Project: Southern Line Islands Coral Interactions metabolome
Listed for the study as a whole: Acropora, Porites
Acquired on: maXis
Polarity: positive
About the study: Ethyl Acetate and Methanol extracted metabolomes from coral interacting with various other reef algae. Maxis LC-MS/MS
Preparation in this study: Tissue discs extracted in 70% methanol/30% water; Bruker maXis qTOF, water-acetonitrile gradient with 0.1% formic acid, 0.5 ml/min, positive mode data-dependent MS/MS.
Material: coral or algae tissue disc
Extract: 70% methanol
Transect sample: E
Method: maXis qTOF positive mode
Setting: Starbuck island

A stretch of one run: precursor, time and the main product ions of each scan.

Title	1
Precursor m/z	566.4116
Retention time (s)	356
# Peak m/z,Abundance
236.1488,1000
480.3307,272
337.1773,260
250.9816,234
371.1748,234
99.0434,230
113.1018,230
523.9617,226
548.4109,226
419.2484,221
END

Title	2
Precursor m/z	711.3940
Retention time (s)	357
# Peak m/z,Abundance
337.1790,1000
338.1843,605
367.1888,576
399.2167,395
401.2339,377
401.1953,241
368.1880,230
385.1937,188
323.1479,167
399.1715,138
END

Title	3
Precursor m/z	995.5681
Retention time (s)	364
# Peak m/z,Abundance
509.2717,1000
510.2740,216
511.2971,189
512.2668,173
549.2949,173
368.2257,169
126.0980,159
526.2737,159
494.7178,156
539.0851,156
END

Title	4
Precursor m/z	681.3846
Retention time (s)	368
# Peak m/z,Abundance
337.1775,1000
367.1867,537
368.1910,222
338.1817,185
369.2039,161
370.2023,100
417.2258,50
356.1949,43
366.2308,36
339.1876,34
END

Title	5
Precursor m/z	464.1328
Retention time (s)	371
# Peak m/z,Abundance
294.9807,1000
296.9859,816
308.9982,624
446.1138,500
464.1291,466
203.0973,417
432.1002,398
462.1217,387
295.9860,384
430.1029,376
END

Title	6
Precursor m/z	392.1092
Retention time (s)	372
# Peak m/z,Abundance
238.9759,1000
236.9779,898
237.9820,337
131.0734,282
392.1038,269
130.0646,253
306.0348,247
235.9749,239
239.9835,229
149.0225,222
END

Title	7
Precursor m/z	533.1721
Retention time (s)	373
# Peak m/z,Abundance
339.1315,1000
130.0501,993
404.1208,554
433.0797,460
210.0930,407
407.1971,393
311.1360,372
104.1075,326
406.1171,326
171.0195,302
END

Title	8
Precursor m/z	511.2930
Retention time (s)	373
# Peak m/z,Abundance
104.1083,1000
135.1154,967
326.2100,845
160.9913,823
369.2001,789
368.1873,689
171.1132,667
185.0331,667
508.1503,645
163.1094,634
END

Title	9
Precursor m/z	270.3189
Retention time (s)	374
# Peak m/z,Abundance
270.3162,1000
158.1898,926
156.1747,287
143.0816,230
159.1912,216
98.9842,183
91.0582,121
105.0666,121
179.0018,119
191.9902,119
END

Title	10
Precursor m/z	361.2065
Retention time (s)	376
# Peak m/z,Abundance
131.0852,1000
173.1308,603
133.1008,475
205.0991,385
143.0883,381
211.0740,344
129.0687,340
107.0858,328
141.0712,324
105.0683,316
END

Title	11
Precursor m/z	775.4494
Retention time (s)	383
# Peak m/z,Abundance
369.2021,1000
367.1894,392
370.2089,330
431.2385,187
368.1932,177
337.1778,162
399.2149,150
401.2315,140
432.2420,80
335.1593,67
END

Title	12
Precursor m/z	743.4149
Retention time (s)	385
# Peak m/z,Abundance
399.2126,1000
337.1767,957
369.2038,707
401.2285,628
383.1838,399
367.1873,275
338.1790,258
384.1860,182
397.1981,176
431.2401,174
END
